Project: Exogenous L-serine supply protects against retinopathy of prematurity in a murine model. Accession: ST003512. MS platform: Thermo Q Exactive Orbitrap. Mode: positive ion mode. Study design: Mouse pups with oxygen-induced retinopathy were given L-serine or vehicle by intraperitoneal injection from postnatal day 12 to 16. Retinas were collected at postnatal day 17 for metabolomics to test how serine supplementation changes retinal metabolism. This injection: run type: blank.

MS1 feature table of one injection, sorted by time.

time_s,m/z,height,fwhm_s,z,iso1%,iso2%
262,101.0712,7.0e5,5,-,-,-
262,140.0815,6.4e5,5,-,-,-
262,112.0871,5.8e5,5,-,-,-
262,124.0868,4.9e5,426,1,4,-
262,137.0819,4.8e5,5,-,-,-
262,110.0715,4.8e5,5,-,-,-
262,122.0713,4.1e5,5,-,-,-
262,117.0659,3.8e5,8,-,-,-
262,102.0664,3.2e5,5,-,-,-
262,126.0661,3.2e5,5,-,-,-
262,114.0663,3.2e5,5,-,-,-
262,113.0711,3.0e5,5,-,-,-
262,128.0817,2.9e5,5,-,-,-
262,99.0556,2.7e5,5,-,-,-
262,156.0764,2.5e5,7,-,-,-
262,97.0764,2.4e5,5,-,-,-
262,125.0709,2.3e5,291,1,5,-
262,141.0768,2.2e5,8,-,-,-
262,154.0971,2.1e5,5,-,-,-
262,138.0660,2.0e5,5,-,-,-
262,152.0815,1.9e5,5,-,-,-
262,136.0867,1.9e5,5,-,-,-
262,87.0558,1.8e5,5,-,-,-
262,116.0819,1.8e5,8,-,-,-
262,125.0821,1.7e5,5,-,-,-
262,100.0509,1.7e5,5,-,-,-
262,115.0867,1.6e5,5,-,-,-
262,127.0865,1.6e5,5,-,-,-
262,84.0561,1.6e5,5,-,-,-
262,153.0767,1.6e5,7,-,-,-
262,167.0923,1.5e5,8,-,-,-
262,131.0813,1.5e5,7,-,-,-
262,170.0920,1.5e5,5,-,-,-
262,123.0665,1.5e5,5,-,-,-
262,130.0610,1.3e5,5,-,-,-
262,111.0555,1.3e5,5,-,-,-
262,179.0922,1.2e5,5,-,-,-
262,129.0657,1.1e5,5,-,-,-
262,142.0973,1.1e5,8,-,-,-
262,149.0818,1.1e5,5,-,-,-
262,89.0714,1.0e5,5,-,-,-
262,95.0608,1.0e5,5,-,-,-
262,103.0868,9.8e4,5,-,-,-
262,166.0971,9.2e4,5,-,-,-
262,165.0766,9.0e4,8,-,-,-
262,115.0503,8.9e4,5,-,-,-
262,124.0505,8.9e4,9,-,-,-
262,99.0669,8.5e4,7,-,-,-
262,141.0656,8.3e4,5,-,-,-
262,163.0974,7.6e4,5,-,-,-
262,193.1077,7.4e4,5,-,-,-
262,143.0813,7.3e4,7,-,-,-
262,108.0558,7.2e4,5,-,-,-
262,127.0501,7.1e4,5,-,-,-
262,169.0716,7.0e4,5,-,-,-
262,139.0612,6.9e4,8,-,-,-
262,195.0871,6.2e4,5,-,-,-
262,165.1131,6.2e4,14,-,-,-
262,138.1023,5.6e4,5,-,-,-
262,128.0454,5.4e4,9,-,-,-
262,99.0920,5.2e4,5,-,-,-
262,168.1126,5.2e4,5,-,-,-
262,184.1076,5.1e4,5,-,-,-
262,114.0551,5.0e4,5,-,-,-
262,89.0350,4.8e4,5,-,-,-
262,96.0560,4.8e4,5,-,-,-
262,150.1022,4.7e4,7,-,-,-
262,172.0712,4.7e4,7,-,-,-
262,164.0928,4.7e4,8,-,-,-
262,111.0667,4.6e4,5,-,-,-
264,83.0609,1.2e5,37,-,-,-
270,103.9554,1.7e5,17,-,-,-
270,211.0972,1.1e5,25,1,11,-
270,105.9536,5.8e4,9,-,-,-
273,86.0605,1.1e5,24,-,-,-
276,206.1381,1.3e5,21,1,10,-
276,105.9536,5.6e4,5,-,-,-
279,123.0552,1.6e6,17,1,6,-
279,89.0601,6.5e4,22,-,-,-
279,168.1226,5.6e4,21,-,-,-
280,151.0961,4.5e5,20,-,-,-
280,103.9554,1.6e5,18,-,-,-
283,105.9535,6.3e4,7,-,-,-
285,97.0400,5.3e4,16,-,-,-
287,105.9536,6.0e4,9,-,-,-
289,109.0762,5.2e4,29,-,-,-
292,96.0448,5.6e4,14,-,-,-
301,103.9554,1.5e5,20,-,-,-
305,98.0716,2.9e5,5,-,-,-
305,112.0871,1.0e5,5,-,-,-
305,137.0819,6.2e4,5,-,-,-
307,105.9536,6.5e4,18,-,-,-
307,307.0266,4.7e4,124,-,-,-
313,79.0217,1.2e5,14,-,-,-
315,229.0496,2.5e5,62,-,-,-
315,349.0735,7.6e4,63,-,-,-
315,69.0453,5.5e4,11,-,-,-
322,284.2939,1.5e5,569,-,-,-
324,103.9554,1.7e5,14,-,-,-
326,105.9536,5.9e4,16,-,-,-
